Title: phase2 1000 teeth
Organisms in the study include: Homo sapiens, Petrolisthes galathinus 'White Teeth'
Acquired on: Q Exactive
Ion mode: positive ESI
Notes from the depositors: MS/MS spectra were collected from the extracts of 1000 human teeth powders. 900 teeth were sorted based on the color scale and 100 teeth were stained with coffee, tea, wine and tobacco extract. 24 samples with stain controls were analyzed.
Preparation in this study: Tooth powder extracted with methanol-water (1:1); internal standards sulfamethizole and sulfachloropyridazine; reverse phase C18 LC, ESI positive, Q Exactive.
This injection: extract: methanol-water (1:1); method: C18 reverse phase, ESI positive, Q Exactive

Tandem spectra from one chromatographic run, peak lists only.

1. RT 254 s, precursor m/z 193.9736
minor (≤ 5 %): 149.0599 134.0604 170.9580. intermediate (5–20 %): 151.0627 107.0491. dominant (> 20 %): 135.0440 166.0865 179.0941.

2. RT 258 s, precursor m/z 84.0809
intermediate (5–20 %): 84.0558. dominant (> 20 %): 84.0445 84.0810.

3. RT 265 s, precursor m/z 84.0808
intermediate (5–20 %): 84.0558. dominant (> 20 %): 84.0446 84.0809.

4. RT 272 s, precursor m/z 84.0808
intermediate (5–20 %): 79.6933. dominant (> 20 %): 84.0809.

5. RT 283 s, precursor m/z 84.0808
intermediate (5–20 %): 77.9993. dominant (> 20 %): 84.0809.

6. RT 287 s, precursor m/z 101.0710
minor (≤ 5 %): 78.9948. intermediate (5–20 %): 88.6877. dominant (> 20 %): 101.0710.

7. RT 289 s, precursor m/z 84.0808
intermediate (5–20 %): 76.6014. dominant (> 20 %): 84.0808.

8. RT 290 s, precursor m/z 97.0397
dominant (> 20 %): 97.0397 80.0133.

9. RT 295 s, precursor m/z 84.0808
intermediate (5–20 %): 75.6266. dominant (> 20 %): 84.0808.

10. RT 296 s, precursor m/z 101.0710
intermediate (5–20 %): 84.9907 84.0530. dominant (> 20 %): 101.0710.

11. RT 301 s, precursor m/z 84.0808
intermediate (5–20 %): 84.0556. dominant (> 20 %): 84.0445 84.0809.

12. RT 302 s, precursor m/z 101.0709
dominant (> 20 %): 101.0709 101.0346 101.0785.

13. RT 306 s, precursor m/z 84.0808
intermediate (5–20 %): 75.4258. dominant (> 20 %): 84.0810.

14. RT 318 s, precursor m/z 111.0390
intermediate (5–20 %): 76.9556. dominant (> 20 %): 88.0042 94.0288 97.0095 83.0607.

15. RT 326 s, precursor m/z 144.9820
minor (≤ 5 %): 90.0196 100.0756 86.0599. intermediate (5–20 %): 100.1121 103.9557 81.0143 144.9822. dominant (> 20 %): 121.9661.

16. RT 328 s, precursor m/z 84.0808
intermediate (5–20 %): 75.3998. dominant (> 20 %): 84.0808.

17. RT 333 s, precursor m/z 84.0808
dominant (> 20 %): 84.0445 84.0808 84.0557.

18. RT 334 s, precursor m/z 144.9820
minor (≤ 5 %): 144.9822 86.0600 84.0635 75.9148. intermediate (5–20 %): 100.1121 103.9556 81.0145 100.0754 90.0195. dominant (> 20 %): 121.9661.

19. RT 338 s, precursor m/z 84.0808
minor (≤ 5 %): 84.3212. intermediate (5–20 %): 84.0555. dominant (> 20 %): 84.0445 84.0808.

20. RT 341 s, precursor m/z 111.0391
intermediate (5–20 %): 93.0448 87.0044. dominant (> 20 %): 88.0042 97.0099 94.0288 83.0606.

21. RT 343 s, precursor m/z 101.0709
minor (≤ 5 %): 85.0745. dominant (> 20 %): 101.0710.

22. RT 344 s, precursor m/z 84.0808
intermediate (5–20 %): 84.0559. dominant (> 20 %): 84.0445 84.0810.

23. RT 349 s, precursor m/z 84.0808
intermediate (5–20 %): 76.5937. dominant (> 20 %): 84.0809.

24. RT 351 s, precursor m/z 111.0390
intermediate (5–20 %): 100.0978. dominant (> 20 %): 88.0043 97.0096 94.0286 83.0604.

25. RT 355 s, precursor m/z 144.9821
minor (≤ 5 %): 100.0759 90.0196 86.0600. intermediate (5–20 %): 100.1121 103.9556 144.9819 81.0144. dominant (> 20 %): 121.9661.

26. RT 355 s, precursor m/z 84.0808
intermediate (5–20 %): 81.6184. dominant (> 20 %): 84.0809.

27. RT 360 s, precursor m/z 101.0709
intermediate (5–20 %): 101.0780 101.1074. dominant (> 20 %): 101.0711 101.0344.

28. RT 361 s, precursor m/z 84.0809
intermediate (5–20 %): 84.0557. dominant (> 20 %): 84.0445 84.0809.

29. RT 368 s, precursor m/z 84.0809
intermediate (5–20 %): 75.2385. dominant (> 20 %): 84.0809.

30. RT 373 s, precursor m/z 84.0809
minor (≤ 5 %): 83.8860. dominant (> 20 %): 84.0445 84.0809 84.0557.
